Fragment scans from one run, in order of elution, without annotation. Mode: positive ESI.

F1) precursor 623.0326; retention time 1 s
269.940: 4
287.948: 4
289.943: 7
290.925: 5
291.941: 5
331.954: 11
333.949: 4
351.963: 9
353.959: 6
373.968: 5
393.970: 20
413.977: 15
415.969: 13
455.988: 21
457.981: 8
475.993: 28
477.987: 40
478.988: 6
540.005: 100
541.008: 14
558.019: 40
559.022: 4
623.032: 98

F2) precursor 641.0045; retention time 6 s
407.097: 22
477.744: 20
581.991: 19
602.006: 100
603.064: 24
641.001: 23

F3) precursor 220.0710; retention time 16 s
102.068: 6
104.080: 6
104.110: 100
105.115: 14
160.999: 80
161.997: 8
162.113: 7
179.009: 5

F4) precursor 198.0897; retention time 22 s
104.097: 3
113.001: 52
131.011: 3
137.047: 4
138.981: 6
139.018: 100
140.016: 8
166.064: 5
173.015: 4
184.076: 16
198.088: 11

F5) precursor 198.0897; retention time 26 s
104.109: 7
109.075: 3
112.068: 3
113.002: 77
138.086: 3
139.016: 100
139.059: 3
140.010: 3
154.046: 4
184.072: 15
196.146: 2

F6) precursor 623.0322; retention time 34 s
125.996: 4
269.942: 6
274.932: 4
287.948: 5
289.947: 9
290.925: 7
329.961: 7
331.955: 12
333.948: 5
351.957: 9
352.942: 5
353.958: 7
373.959: 4
391.981: 4
393.969: 27
395.977: 4
411.980: 4
413.917: 4
413.977: 18
415.967: 13
455.988: 21
457.988: 5
475.991: 21
477.992: 42
478.972: 5
494.013: 4
540.004: 100
541.017: 13
558.019: 36
559.025: 6
623.033: 85

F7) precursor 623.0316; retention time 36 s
125.990: 4
204.976: 4
245.939: 5
247.934: 4
274.930: 4
287.947: 6
289.946: 10
290.931: 6
291.938: 4
329.957: 6
331.948: 9
332.941: 5
351.963: 15
353.949: 9
354.931: 5
373.968: 5
393.972: 28
395.962: 5
411.980: 4
413.975: 18
415.971: 17
416.960: 6
455.987: 20
457.987: 7
475.990: 22
476.989: 5
477.990: 37
478.988: 4
540.007: 98
541.000: 14
558.017: 37
559.023: 5
623.031: 100

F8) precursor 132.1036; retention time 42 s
103.058: 24
104.062: 4
128.055: 5
130.065: 100

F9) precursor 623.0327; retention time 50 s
125.994: 4
269.937: 5
287.948: 5
289.944: 7
290.924: 4
291.940: 5
311.948: 4
329.953: 4
331.953: 12
333.951: 5
351.962: 8
353.949: 5
354.940: 3
371.969: 4
373.965: 4
391.970: 4
393.970: 24
395.968: 4
411.983: 4
413.979: 17
414.970: 3
415.970: 17
455.987: 22
457.984: 5
475.989: 19
477.990: 36
478.984: 5
494.003: 3
540.006: 98
541.012: 13
558.019: 33
559.022: 6
623.032: 100

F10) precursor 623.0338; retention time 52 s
125.993: 4
287.948: 5
289.942: 7
290.929: 4
291.933: 5
309.949: 4
311.948: 4
329.959: 5
331.952: 10
333.948: 4
351.956: 8
352.940: 3
353.958: 4
371.970: 4
373.966: 4
393.970: 22
395.964: 5
413.976: 14
415.970: 15
416.955: 4
455.987: 19
457.982: 6
475.994: 21
477.989: 42
478.987: 4
540.007: 100
541.010: 12
558.016: 32
559.027: 6
623.033: 90

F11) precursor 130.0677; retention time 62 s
103.058: 32
104.916: 5
128.053: 7
130.068: 100

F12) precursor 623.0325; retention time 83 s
125.994: 5
168.004: 3
204.974: 4
247.933: 4
269.938: 5
287.945: 5
289.945: 7
290.930: 4
291.940: 4
309.950: 4
311.945: 4
331.953: 11
333.949: 4
349.966: 4
351.955: 7
352.947: 4
353.955: 5
373.962: 5
393.970: 24
395.966: 4
411.978: 3
413.977: 16
415.974: 14
455.988: 22
457.983: 7
475.995: 23
477.988: 38
478.984: 5
540.006: 100
541.011: 13
558.017: 31
559.017: 4
623.031: 96

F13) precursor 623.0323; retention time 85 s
125.994: 4
204.976: 3
245.938: 3
269.939: 4
274.931: 4
287.948: 3
289.944: 7
290.928: 4
309.949: 4
329.955: 4
331.954: 11
333.945: 4
349.971: 3
351.959: 11
352.944: 3
353.957: 5
373.960: 5
391.973: 3
393.971: 25
395.959: 4
413.977: 13
415.973: 17
416.962: 3
455.988: 18
457.986: 6
475.994: 21
477.989: 40
478.984: 4
495.995: 3
540.006: 100
541.008: 11
558.019: 34
623.031: 85

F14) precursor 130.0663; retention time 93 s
103.059: 19
128.059: 6
130.067: 100

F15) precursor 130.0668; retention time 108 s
103.044: 10
103.056: 16
130.067: 100

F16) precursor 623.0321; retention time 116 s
125.994: 4
247.938: 4
269.937: 5
287.947: 4
289.945: 8
290.929: 4
311.948: 4
329.963: 5
331.953: 10
333.947: 4
349.964: 4
351.961: 10
352.947: 5
353.958: 7
373.966: 4
393.971: 24
394.972: 4
395.966: 7
413.977: 14
415.973: 17
455.991: 19
457.986: 7
475.993: 25
477.990: 40
478.984: 4
540.005: 100
541.011: 13
558.015: 33
559.026: 4
623.031: 91

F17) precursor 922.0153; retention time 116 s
175.112: 2
305.092: 3
408.087: 2
412.125: 2
677.983: 3
789.958: 4
922.014: 100

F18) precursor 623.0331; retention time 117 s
125.991: 6
204.973: 4
245.936: 4
274.930: 3
287.944: 5
289.944: 8
290.930: 5
291.939: 4
309.955: 3
329.955: 4
331.954: 12
351.959: 9
352.938: 3
353.955: 6
373.965: 5
391.981: 4
393.972: 24
395.965: 6
413.978: 16
415.972: 14
455.988: 20
457.980: 6
475.991: 21
477.990: 45
478.987: 6
540.006: 100
541.008: 12
558.018: 37
559.017: 3
623.031: 94

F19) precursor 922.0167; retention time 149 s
212.092: 4
269.103: 3
301.073: 18
408.122: 3
412.038: 3
470.159: 4
539.152: 3
677.879: 3
697.979: 3
922.013: 100

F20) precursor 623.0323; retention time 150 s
125.995: 3
247.932: 5
269.940: 4
287.949: 4
289.945: 7
291.935: 3
311.952: 4
329.958: 5
331.954: 10
333.948: 4
349.965: 4
351.960: 9
352.946: 4
353.958: 6
354.938: 4
371.971: 3
373.963: 5
391.974: 4
393.971: 24
395.973: 4
411.983: 4
413.976: 18
415.971: 15
416.963: 3
455.986: 19
457.983: 5
475.998: 22
477.989: 40
478.985: 5
540.006: 100
541.003: 12
558.019: 32
559.018: 4
623.032: 85

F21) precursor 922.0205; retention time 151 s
198.084: 3
265.096: 3
301.074: 28
302.068: 6
413.218: 3
470.121: 3
493.253: 3
789.961: 3
922.012: 100

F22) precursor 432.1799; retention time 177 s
136.077: 17
138.054: 5
146.984: 5
149.093: 5
155.074: 5
161.063: 5
164.071: 100
165.080: 18
167.069: 5
186.029: 5
194.086: 6
197.086: 5
197.105: 6
207.030: 5
217.103: 5
218.076: 6
221.145: 5
226.151: 5
230.076: 6
237.190: 5
243.072: 7
253.129: 5
255.047: 5
255.076: 12
256.109: 5
258.139: 5
272.125: 5
289.087: 42
289.142: 5
290.086: 7
293.014: 5
297.192: 5
325.110: 7
329.126: 5
353.114: 5
432.183: 5

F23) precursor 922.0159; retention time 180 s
223.067: 4
279.101: 3
359.128: 3
369.097: 4
373.065: 3
393.069: 4
405.140: 3
433.087: 3
447.044: 3
533.218: 4
548.175: 3
561.182: 3
640.270: 7
641.213: 5
677.997: 5
922.013: 100

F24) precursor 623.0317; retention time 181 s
125.994: 5
245.935: 3
247.932: 3
268.989: 3
269.937: 5
274.932: 4
287.949: 6
289.943: 6
290.927: 4
291.933: 3
292.924: 3
311.947: 4
329.961: 5
331.956: 12
333.946: 4
351.960: 8
352.944: 4
353.956: 5
373.961: 4
391.978: 4
393.969: 25
395.971: 5
411.978: 4
413.977: 15
415.975: 12
416.961: 4
455.985: 22
457.980: 7
475.994: 20
477.988: 41
478.988: 7
540.006: 100
541.006: 11
558.016: 33
559.015: 5
623.032: 88

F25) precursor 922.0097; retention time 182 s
104.086: 5
226.108: 4
233.035: 4
268.182: 4
337.148: 3
347.073: 4
355.092: 3
379.143: 3
380.137: 4
396.060: 4
401.135: 4
485.219: 4
518.079: 3
527.223: 4
570.189: 3
739.228: 4
789.872: 4
790.003: 8
922.011: 100

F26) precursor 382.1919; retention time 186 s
101.865: 7
120.043: 9
136.045: 8
138.058: 20
145.098: 11
152.043: 10
152.071: 100
153.074: 19
162.062: 8
163.081: 8
164.071: 13
166.045: 10
166.075: 11
180.066: 60
193.034: 7
194.045: 10
194.081: 18
198.085: 19
200.043: 7
202.098: 7
203.069: 6
217.077: 7
226.090: 8
243.107: 7
257.098: 7
259.124: 6
260.107: 8
269.116: 19
270.111: 6
271.111: 10
272.081: 7
285.111: 6
287.076: 8
287.115: 6
299.113: 6
317.124: 7

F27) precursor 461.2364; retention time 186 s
119.092: 6
120.085: 4
121.058: 6
138.058: 6
144.069: 4
147.046: 14
156.977: 6
161.094: 4
168.018: 5
171.994: 5
173.028: 6
177.094: 6
180.054: 6
187.113: 4
192.070: 5
197.056: 6
207.088: 5
207.113: 7
211.056: 6
229.118: 4
242.107: 4
246.024: 7
246.081: 5
249.117: 29
250.124: 5
262.081: 5
267.158: 4
284.077: 6
284.118: 8
285.110: 4
290.090: 5
299.050: 4
301.100: 5
348.195: 5
459.159: 5
461.234: 100

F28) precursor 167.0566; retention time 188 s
107.052: 25
133.016: 27
134.020: 13
151.025: 100

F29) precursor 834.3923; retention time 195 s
190.053: 100
191.059: 13
192.054: 5
199.067: 3
199.142: 5
203.141: 5
213.165: 8
214.167: 4
215.104: 3
245.077: 11
255.101: 3
298.138: 7
314.168: 3
316.150: 14
319.098: 13
333.131: 3
344.142: 18
345.146: 4
370.122: 8
397.217: 3
434.122: 77
435.122: 13
436.119: 9
443.216: 5
469.197: 3
487.191: 7
505.197: 23
506.204: 7
507.196: 4
533.089: 7
533.189: 79
534.190: 16
535.188: 6
632.266: 30
633.266: 11
745.338: 4

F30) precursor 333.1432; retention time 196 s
107.053: 8
160.077: 11
162.057: 8
163.077: 10
186.101: 9
198.093: 7
199.092: 11
200.108: 19
201.087: 7
210.094: 16
211.086: 15
212.099: 25
213.076: 9
213.100: 11
214.089: 13
214.113: 18
226.082: 9
227.079: 17
227.121: 20
228.094: 42
229.102: 10
230.124: 7
238.086: 10
240.090: 35
241.097: 87
242.104: 34
253.093: 8
255.112: 100
256.041: 9
256.100: 61
257.127: 7
273.127: 13
283.105: 13
284.092: 9
287.139: 11
301.114: 16

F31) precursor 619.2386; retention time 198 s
227.082: 2
227.120: 4
240.088: 2
241.099: 7
242.104: 2
255.113: 100
256.116: 18
257.124: 4
283.108: 19
284.109: 5
301.118: 78
302.117: 14
331.954: 4
351.962: 2
393.973: 6
413.979: 4
415.967: 3
455.986: 6
457.983: 2
475.996: 7
477.988: 12
540.005: 27
541.010: 2
558.017: 10

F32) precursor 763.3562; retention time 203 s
98.064: 3
148.006: 4
162.060: 5
166.089: 5
171.154: 4
190.054: 100
191.054: 8
192.046: 7
199.145: 7
227.051: 4
231.170: 6
243.085: 16
245.076: 8
255.103: 3
265.073: 3
299.141: 3
301.117: 5
316.146: 8
319.096: 7
344.138: 8
370.122: 7
403.162: 4
416.109: 5
434.117: 25
435.125: 9
436.116: 5
470.236: 5
488.252: 5
505.196: 8
506.132: 4
506.210: 3
524.259: 10
533.113: 4
533.194: 18
534.202: 3
569.250: 4

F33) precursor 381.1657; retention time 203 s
95.056: 4
105.073: 5
106.071: 8
109.102: 7
121.104: 4
124.050: 4
125.096: 5
126.015: 4
134.103: 6
137.049: 5
138.058: 7
140.076: 6
141.014: 4
150.059: 11
151.058: 9
152.072: 27
153.075: 6
164.072: 4
166.045: 11
166.087: 100
167.086: 6
180.068: 11
194.060: 5
194.084: 31
195.084: 11
205.090: 6
209.108: 5
212.082: 5
226.083: 4
227.088: 8
241.099: 5
243.096: 6
249.121: 5
257.082: 5
287.090: 4
301.124: 7

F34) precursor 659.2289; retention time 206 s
145.099: 7
148.006: 7
168.060: 6
184.074: 29
235.130: 7
236.053: 6
255.117: 40
255.186: 7
256.111: 9
265.101: 6
279.113: 15
290.054: 7
296.156: 7
301.115: 33
302.091: 11
302.118: 14
311.140: 8
323.018: 7
323.049: 6
323.096: 69
324.104: 13
325.111: 7
338.066: 6
339.166: 15
340.182: 10
341.041: 14
341.108: 100
342.128: 19
343.106: 8
343.167: 7
375.146: 7
383.135: 6
387.150: 10
417.166: 12
428.285: 7
431.097: 7

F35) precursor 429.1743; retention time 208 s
105.066: 7
107.094: 11
108.052: 5
131.085: 6
133.105: 6
135.081: 5
137.061: 7
138.097: 5
147.117: 10
149.099: 7
149.129: 5
157.101: 6
159.081: 7
161.107: 6
167.106: 8
170.123: 11
173.142: 7
175.115: 7
180.065: 11
187.150: 6
194.086: 9
211.057: 6
211.144: 10
212.096: 7
217.104: 7
221.132: 8
241.200: 6
253.142: 100
254.153: 10
272.083: 5
279.148: 6
328.102: 6
329.208: 48
330.216: 5
332.265: 7
427.219: 5

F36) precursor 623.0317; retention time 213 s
125.994: 4
184.073: 6
204.972: 4
287.950: 4
289.942: 7
291.939: 5
329.965: 4
331.953: 14
333.953: 4
349.962: 4
351.957: 12
352.950: 5
353.959: 4
371.965: 4
373.966: 6
391.976: 4
393.969: 26
395.965: 4
413.979: 14
415.973: 17
455.988: 21
457.983: 6
475.992: 22
477.987: 40
478.992: 6
540.005: 97
541.011: 13
558.017: 37
559.013: 3
623.031: 100

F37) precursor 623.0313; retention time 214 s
184.075: 5
204.976: 3
248.980: 3
269.932: 4
287.950: 3
289.944: 8
290.925: 4
291.939: 4
309.951: 4
311.945: 5
329.960: 6
331.953: 13
333.949: 6
349.965: 4
351.961: 11
352.944: 6
353.955: 8
371.967: 3
391.972: 4
393.968: 23
395.966: 4
413.977: 15
415.974: 17
455.985: 20
457.979: 8
475.992: 26
477.988: 50
478.996: 5
540.006: 100
541.008: 11
558.019: 32
559.018: 4
623.032: 98

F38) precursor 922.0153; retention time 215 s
161.117: 4
174.096: 5
188.116: 4
196.102: 5
255.112: 5
269.059: 4
273.158: 4
289.196: 4
294.119: 4
301.122: 6
318.148: 5
323.111: 4
335.221: 4
349.148: 6
350.129: 4
401.303: 4
411.139: 5
436.121: 4
453.138: 5
460.217: 6
466.195: 4
471.185: 4
480.280: 5
490.215: 4
503.242: 4
518.233: 4
526.273: 7
528.237: 5
532.307: 4
537.279: 4
565.959: 4
660.134: 4
789.976: 5
922.011: 100

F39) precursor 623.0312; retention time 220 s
269.938: 5
287.947: 4
289.941: 5
290.926: 5
291.941: 4
329.959: 4
331.953: 10
351.958: 8
353.955: 4
373.966: 4
393.969: 20
395.966: 4
413.978: 13
415.971: 12
455.987: 18
457.982: 5
475.994: 20
477.991: 37
478.984: 5
540.006: 100
541.010: 12
558.016: 31
559.017: 4
623.032: 98

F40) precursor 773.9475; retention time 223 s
126.023: 2
199.149: 3
208.065: 2
319.241: 2
337.253: 9
338.255: 2
382.204: 4
462.266: 100
463.269: 31
464.269: 10
480.276: 14
481.279: 4
498.287: 5

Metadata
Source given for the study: animalia
Mass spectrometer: maXis
Preparation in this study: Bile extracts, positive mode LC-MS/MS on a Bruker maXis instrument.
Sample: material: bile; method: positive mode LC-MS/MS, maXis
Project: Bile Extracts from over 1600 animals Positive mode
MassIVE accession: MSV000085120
